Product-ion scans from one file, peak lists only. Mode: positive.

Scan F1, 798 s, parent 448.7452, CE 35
173.128 885, 174.132 68, 201.087 79, 201.123 672, 202.127 56, 272.160 245, 314.171 46, 326.182 133,
348.687 119, 349.189 38, 373.208 39, 383.203 999, 384.207 168, 401.203 353, 402.206 67, 431.099 53,
431.203 105, 439.740 96

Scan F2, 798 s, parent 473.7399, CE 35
243.134 116, 261.144 86, 298.180 35, 357.177 46, 372.176 286, 373.180 43, 390.187 999, 391.190 188,
455.729 34, 456.225 31, 458.224 57, 464.734 208, 465.236 75

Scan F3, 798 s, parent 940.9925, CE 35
621.372 167, 675.301 999, 676.304 238, 708.914 230, 709.415 154, 749.430 168, 762.333 480, 801.945 485,
802.448 350, 820.403 700, 820.904 452, 857.463 196, 857.961 180, 866.467 781, 866.968 637, 867.469 196,
876.944 162, 878.472 316

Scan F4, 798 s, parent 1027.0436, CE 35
526.252 244, 552.278 482, 657.346 999, 658.349 304, 785.442 370, 835.432 339, 839.463 295, 839.965 267,
853.441 326, 856.479 244, 876.482 240, 876.983 246, 903.985 415, 904.486 422, 961.499 654, 962.000 712,
962.501 342, 984.574 316

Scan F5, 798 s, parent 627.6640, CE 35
261.090 227, 279.101 106, 451.215 283, 534.966 263, 535.300 220, 535.634 102, 560.329 142, 571.977 126,
572.310 130, 577.980 999, 578.314 964, 578.648 477, 578.982 136, 603.845 428, 604.347 288, 604.848 100,
615.660 111, 615.993 117

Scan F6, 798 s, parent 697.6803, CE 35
597.305 309, 597.639 281, 634.314 225, 634.650 236, 647.979 358, 648.313 380, 648.647 214, 653.983 926,
654.317 999, 654.651 578, 654.984 200, 659.986 292, 660.320 290, 677.331 349, 677.664 368, 677.998 211,
685.673 221, 686.007 276

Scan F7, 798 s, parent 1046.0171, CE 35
922.956 150, 923.458 123, 958.457 186, 958.958 151, 971.464 270, 971.965 220, 972.466 90, 980.469 999,
980.971 892, 981.472 323, 989.476 109, 989.976 101, 1014.999 131, 1015.500 111, 1024.004 271, 1024.505 236,
1028.006 141, 1028.506 117

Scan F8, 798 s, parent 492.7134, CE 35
317.132 91, 378.658 125, 379.159 38, 427.166 160, 427.667 66, 436.171 999, 436.672 382, 437.174 84,
470.700 56, 474.466 57, 483.708 142, 484.206 80

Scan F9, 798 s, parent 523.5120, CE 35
247.129 298, 421.183 229, 439.193 537, 486.236 289, 486.486 303, 490.738 885, 490.989 999, 491.240 542,
506.273 471, 507.256 474, 508.250 227, 508.500 257, 510.004 328, 510.255 443, 510.505 269, 514.507 901,
514.758 898, 515.008 426

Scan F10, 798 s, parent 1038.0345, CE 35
552.277 160, 679.327 530, 680.330 148, 850.453 155, 878.460 159, 887.471 251, 887.972 212, 914.974 291,
915.475 235, 963.482 185, 963.983 166, 972.487 999, 972.988 913, 973.489 383, 981.492 235, 981.993 193,
1020.023 141, 1020.523 139

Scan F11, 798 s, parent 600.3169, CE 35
258.108 52, 259.092 34, 276.119 82, 339.202 84, 440.250 47, 458.261 46, 462.761 48, 469.228 45,
486.255 999, 487.258 218, 511.287 83, 526.790 103, 527.291 72, 529.297 90

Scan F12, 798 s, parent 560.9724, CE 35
268.141 105, 448.930 63, 461.267 181, 461.767 76, 487.272 94, 493.275 999, 493.943 330, 496.785 83,
531.290 102, 531.624 91, 537.292 205, 537.627 148, 539.330 110, 539.832 84, 553.327 494, 553.828 233,
554.969 382, 555.302 234

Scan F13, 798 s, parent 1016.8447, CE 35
953.515 583, 953.848 999, 954.182 768, 954.516 420, 954.851 139

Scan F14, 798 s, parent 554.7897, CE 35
247.129 351, 517.513 198, 521.764 473, 522.015 287, 522.267 308, 534.031 372, 536.273 224, 536.778 312,
538.535 378, 538.785 398, 539.036 320, 541.030 685, 541.281 987, 541.531 694, 541.784 251, 545.533 941,
545.784 999, 546.034 277

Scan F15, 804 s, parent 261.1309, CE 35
106.064 41, 120.080 105, 215.117 273, 217.104 101, 219.898 309, 233.128 43, 237.908 720, 238.946 47,
242.104 48, 243.100 324, 243.113 999, 244.116 74, 255.919 82, 261.131 35

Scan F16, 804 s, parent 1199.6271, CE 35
486.255 910, 511.287 153, 671.335 178, 678.356 339, 679.341 259, 696.367 999, 697.359 329, 714.377 680,
742.372 199, 906.503 219, 924.514 295, 999.510 445, 1034.562 397, 1035.558 204, 1052.572 611, 1053.575 234,
1181.615 207, 1182.605 181

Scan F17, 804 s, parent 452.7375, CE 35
254.161 126, 263.139 999, 264.142 130, 350.171 202, 351.174 33, 370.198 69, 429.766 33, 443.732 38

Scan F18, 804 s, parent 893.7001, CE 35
274.091 266, 626.670 327, 627.005 354, 627.339 217, 646.011 66, 780.413 381, 780.663 960, 780.913 999,
781.164 743, 781.414 335, 791.908 258, 792.409 267, 792.909 102, 820.926 85, 821.177 326, 821.427 345,
821.677 311, 821.926 100

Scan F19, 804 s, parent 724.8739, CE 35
695.606 389, 695.855 557, 696.105 514, 696.354 333, 700.107 248, 700.357 321, 700.608 279, 703.115 289,
703.366 421, 703.617 347, 703.867 223, 709.614 245, 709.864 291, 713.867 665, 714.118 999, 714.368 842,
714.618 527, 714.868 300

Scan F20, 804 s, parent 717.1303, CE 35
626.309 171, 626.811 111, 655.850 128, 656.099 127, 657.344 159, 671.350 155, 680.104 129, 680.356 121,
682.851 263, 683.353 195, 684.356 661, 684.607 999, 684.857 741, 685.108 417, 685.364 159, 688.858 173,
689.109 264, 689.360 206

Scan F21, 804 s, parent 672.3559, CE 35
416.261 999, 444.172 313, 456.748 369, 545.304 392, 604.659 350, 610.662 714, 610.996 605, 623.666 432,
623.999 384, 630.338 495, 634.341 648, 634.675 531, 635.009 320, 660.677 579, 661.009 669, 661.342 315,
665.857 796, 666.359 330

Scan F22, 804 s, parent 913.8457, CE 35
703.895 800, 704.396 641, 704.897 254, 771.431 737, 771.765 999, 772.099 676, 772.433 291, 808.114 372,
808.446 708, 808.779 692, 809.113 429, 847.141 254, 847.474 418, 847.808 364, 851.490 221, 880.000 500,
880.502 519, 881.003 248

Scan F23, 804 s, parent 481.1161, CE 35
345.123 999, 346.126 113, 366.016 37, 408.087 52, 422.042 322, 423.045 32, 425.089 303, 426.092 36

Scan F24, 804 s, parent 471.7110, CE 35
456.705 999, 457.206 480, 457.707 118

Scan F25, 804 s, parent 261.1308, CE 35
106.065 54, 191.085 358, 217.104 70, 217.120 46, 219.116 32, 219.898 105, 231.117 632, 233.132 58,
233.165 31, 237.908 999, 238.910 42, 238.945 75, 242.103 38, 243.101 215, 243.211 84, 247.980 41,
255.919 362

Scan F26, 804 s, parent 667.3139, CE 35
276.101 158, 276.134 105, 277.085 154, 294.112 293, 441.180 436, 442.183 79, 493.252 167, 511.756 68,
525.201 93, 542.227 999, 543.231 235, 584.790 88, 622.294 475, 623.297 122, 649.796 223, 650.296 138,
658.308 267, 658.809 87

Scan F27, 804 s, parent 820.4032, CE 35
267.109 194, 362.182 197, 508.251 143, 637.293 260, 672.352 132, 675.301 999, 676.304 253, 681.356 362,
681.857 213, 736.872 204, 737.373 149, 745.877 718, 746.379 511, 746.881 122, 762.333 450, 763.336 129,
765.388 184, 802.393 116

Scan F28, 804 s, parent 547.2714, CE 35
213.087 83, 261.090 493, 279.101 366, 316.114 111, 439.740 320, 440.241 167, 447.154 82, 454.908 156,
465.165 276, 483.256 999, 483.757 551, 484.258 126, 491.584 117, 491.918 100, 497.587 555, 497.922 542,
498.255 242, 528.514 93

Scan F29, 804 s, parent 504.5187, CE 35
264.151 173, 303.178 531, 328.671 170, 337.677 170, 373.196 109, 401.006 309, 416.261 969, 417.264 175,
441.905 398, 442.240 187, 445.032 112, 481.927 122, 490.923 999, 491.257 744, 491.591 214, 495.513 270,
495.763 398, 496.010 286

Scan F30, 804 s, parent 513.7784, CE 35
272.171 36, 299.139 999, 300.142 176, 327.134 342, 328.137 56, 359.204 163, 445.721 123, 446.223 61,
487.270 32, 495.946 77, 505.021 47, 505.271 34, 506.272 123

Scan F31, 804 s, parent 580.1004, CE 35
509.267 999, 509.601 878, 509.935 459, 510.268 193, 510.602 66, 538.756 120, 539.257 63

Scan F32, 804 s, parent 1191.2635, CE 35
791.908 44, 792.409 37, 972.522 105, 972.855 149, 973.189 153, 973.521 33, 973.853 37, 1040.215 196,
1040.549 442, 1040.883 403, 1041.216 278, 1041.550 120, 1094.233 430, 1094.567 911, 1094.900 999, 1095.233 765,
1095.566 389, 1095.899 60

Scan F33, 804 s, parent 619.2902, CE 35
519.232 174, 531.766 234, 532.267 135, 532.757 149, 545.763 469, 546.261 300, 546.760 110, 554.769 999,
555.270 528, 555.771 131, 588.767 139, 592.766 115, 597.277 937, 597.778 474, 598.280 110, 610.285 508,
610.779 643, 611.279 240

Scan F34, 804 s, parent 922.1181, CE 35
540.296 346, 540.798 189, 699.345 180, 702.386 427, 702.887 346, 703.389 127, 779.354 304, 779.854 240,
812.426 709, 813.430 249, 834.379 245, 834.880 221, 843.385 999, 843.886 901, 844.387 358, 844.890 121,
887.438 137, 911.493 119

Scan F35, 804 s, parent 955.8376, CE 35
657.344 678, 682.851 452, 683.352 298, 685.330 308, 831.116 267, 833.433 302, 833.934 294, 851.784 280,
856.477 267, 873.797 417, 874.131 670, 874.465 497, 874.799 256, 912.139 602, 912.474 999, 912.807 827,
913.142 489, 918.477 277

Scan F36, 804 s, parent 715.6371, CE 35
228.134 203, 300.191 207, 428.250 541, 455.753 269, 456.255 147, 483.256 237, 491.272 225, 519.783 165,
554.293 184, 607.664 930, 607.998 999, 608.331 601, 608.666 297, 611.314 484, 612.317 182, 626.671 358,
627.005 330, 627.339 273

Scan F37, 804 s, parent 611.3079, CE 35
201.123 125, 258.108 143, 276.119 157, 422.240 94, 440.250 167, 458.261 87, 486.255 583, 487.259 102,
508.237 999, 509.239 181, 511.248 167, 511.287 313, 511.751 86, 528.776 203, 537.781 699, 538.282 372,
538.783 86, 602.302 138

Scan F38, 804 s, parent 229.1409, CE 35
85.029 999, 86.032 525, 86.096 94, 91.054 72, 97.101 103, 98.104 85, 125.096 91, 126.100 109,
128.107 109, 145.133 243, 168.102 76, 201.139 81, 207.024 233, 210.113 130, 211.108 80, 212.091 129,
212.128 131, 217.002 124

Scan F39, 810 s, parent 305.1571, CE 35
145.064 116, 163.075 54, 175.034 357, 176.066 54, 236.907 70, 247.012 54, 247.096 999, 261.110 57,
261.131 92, 265.023 115, 276.897 181, 281.875 223, 281.990 85, 282.972 75, 287.127 183, 287.200 54,
287.237 76, 305.157 190

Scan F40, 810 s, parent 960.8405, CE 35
763.397 264, 921.817 492, 922.149 743, 922.483 701, 922.817 460, 927.820 278, 928.153 393, 928.487 436,
931.830 560, 932.164 999, 932.498 874, 932.831 539, 933.165 259, 946.166 254, 946.500 441, 946.830 551,
947.162 492, 947.494 353

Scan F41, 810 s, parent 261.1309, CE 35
106.064 67, 135.002 42, 217.104 111, 219.898 381, 237.908 999, 238.945 74, 242.104 40, 243.101 461,
243.211 39, 255.919 113, 261.130 40

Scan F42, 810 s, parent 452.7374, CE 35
254.161 123, 263.139 999, 264.142 127, 350.171 237, 351.174 37, 361.192 116, 361.694 47, 370.198 332,
370.699 125, 429.734 32, 443.732 262, 444.233 116

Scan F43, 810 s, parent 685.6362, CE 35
428.250 236, 455.753 209, 456.254 106, 491.271 155, 519.782 177, 567.995 969, 568.330 999, 568.664 549,
568.998 200, 587.003 274, 587.337 292, 587.671 169, 611.309 183, 635.858 132, 636.108 135, 667.377 147,
667.878 122, 674.137 111

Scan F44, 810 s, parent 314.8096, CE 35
103.054 64, 120.081 999, 121.084 104, 187.112 64, 254.161 70, 265.787 86, 283.175 68, 287.886 41,
304.806 56

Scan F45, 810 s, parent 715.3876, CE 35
428.250 198, 455.753 172, 456.254 81, 491.271 117, 519.782 111, 607.664 944, 607.998 999, 608.331 608,
608.665 260, 611.314 184, 626.671 308, 627.005 342, 627.339 214, 650.684 104, 665.609 148, 665.859 163,
666.110 83, 667.377 92

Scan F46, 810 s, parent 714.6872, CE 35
272.161 110, 607.663 46, 624.302 999, 624.636 915, 624.970 463, 625.305 143, 647.981 764, 648.315 763,
648.650 388, 648.984 131, 689.675 32

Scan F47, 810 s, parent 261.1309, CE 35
217.105 33, 219.898 42, 237.870 59, 237.908 999, 238.001 38, 238.911 34, 242.119 59, 243.101 109,
243.210 75, 255.881 42, 255.919 691

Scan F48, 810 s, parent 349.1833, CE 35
157.096 93, 166.085 84, 175.033 140, 182.117 77, 185.091 140, 263.139 98, 280.890 53, 291.120 53,
302.889 83, 302.915 85, 305.157 122, 320.926 64, 321.023 98, 325.871 302, 331.153 171, 332.076 77,
332.158 53, 349.183 999

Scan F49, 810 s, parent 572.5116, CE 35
347.200 193, 420.234 301, 428.250 499, 455.753 879, 455.999 544, 456.252 999, 456.500 345, 456.753 249,
483.256 215, 491.272 843, 491.773 482, 509.267 412, 509.601 333, 519.782 826, 520.284 492, 537.788 264,
538.039 350, 538.289 263

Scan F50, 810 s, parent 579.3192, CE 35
315.145 39, 374.240 46, 386.182 33, 426.177 88, 457.265 39, 503.282 185, 504.285 43, 511.266 63,
539.261 140, 540.264 35, 556.287 37, 570.313 999, 570.815 578, 571.316 135

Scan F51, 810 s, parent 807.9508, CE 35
284.160 140, 411.224 117, 526.250 196, 657.344 999, 658.348 316, 684.890 158, 685.391 136, 707.892 208,
708.395 160, 733.398 104, 742.403 908, 742.905 759, 743.406 272, 751.409 398, 751.910 313, 759.424 125,
785.441 360, 786.443 135

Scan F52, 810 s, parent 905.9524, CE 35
440.177 125, 729.883 88, 741.391 696, 741.892 476, 742.393 143, 747.367 121, 776.910 263, 777.411 197,
777.909 83, 783.400 207, 786.904 108, 815.415 150, 815.917 116, 844.420 999, 845.423 383, 887.460 144,
888.447 248, 889.447 83

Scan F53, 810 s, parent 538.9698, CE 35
201.123 131, 247.129 320, 460.257 52, 466.261 518, 466.929 168, 467.264 46, 483.264 69, 489.268 55,
495.271 399, 495.606 336, 495.940 144, 520.959 117, 521.292 141, 521.626 82, 526.963 999, 527.297 994,
527.631 486, 527.965 144

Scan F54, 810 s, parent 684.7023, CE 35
299.138 850, 327.133 601, 440.217 174, 445.721 999, 446.223 441, 558.295 494, 558.797 277, 567.995 199,
575.993 989, 576.327 911, 576.661 426, 593.303 277, 614.837 360, 615.339 223, 630.347 301, 630.680 285,
664.340 586, 665.343 233

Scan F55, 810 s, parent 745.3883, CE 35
596.655 92, 596.989 100, 599.315 82, 658.676 441, 659.010 437, 659.344 211, 681.319 377, 682.322 113,
692.359 133, 692.693 149, 693.028 88, 701.690 952, 702.024 999, 702.358 543, 702.692 196, 707.693 89,
708.028 95, 718.878 100

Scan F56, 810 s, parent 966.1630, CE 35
899.793 118, 912.473 132, 912.806 205, 913.139 169, 922.811 120, 937.487 125, 937.821 115, 941.484 633,
941.818 999, 942.152 820, 942.485 507, 942.818 157, 946.149 114, 951.487 565, 951.821 831, 952.155 707,
952.489 432, 952.822 140

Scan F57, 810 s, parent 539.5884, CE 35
263.139 267, 264.142 33, 310.139 61, 421.700 79, 456.715 61, 464.214 464, 465.217 90, 482.225 130,
482.561 41, 488.230 999, 488.564 707, 488.898 282, 489.233 68, 490.566 64, 490.899 61, 492.233 46,
527.742 80, 528.244 39

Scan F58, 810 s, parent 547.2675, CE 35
490.565 999, 490.899 780, 491.233 319, 491.568 83, 503.740 32

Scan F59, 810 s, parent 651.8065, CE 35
203.102 249, 256.093 90, 361.135 141, 513.231 141, 606.539 159, 607.039 177, 611.039 143, 611.291 204,
611.540 59, 612.043 87, 638.047 221, 638.297 113, 638.546 231, 638.797 214, 642.549 999, 642.800 905,
643.051 725, 643.302 243

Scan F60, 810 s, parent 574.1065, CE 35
185.128 311, 201.123 104, 247.128 368, 417.875 278, 418.209 189, 446.239 99, 455.903 211, 484.579 93,
525.080 92, 547.686 999, 547.887 958, 548.087 994, 548.287 501, 548.489 262, 561.502 145, 564.059 136,
564.903 193, 565.105 133
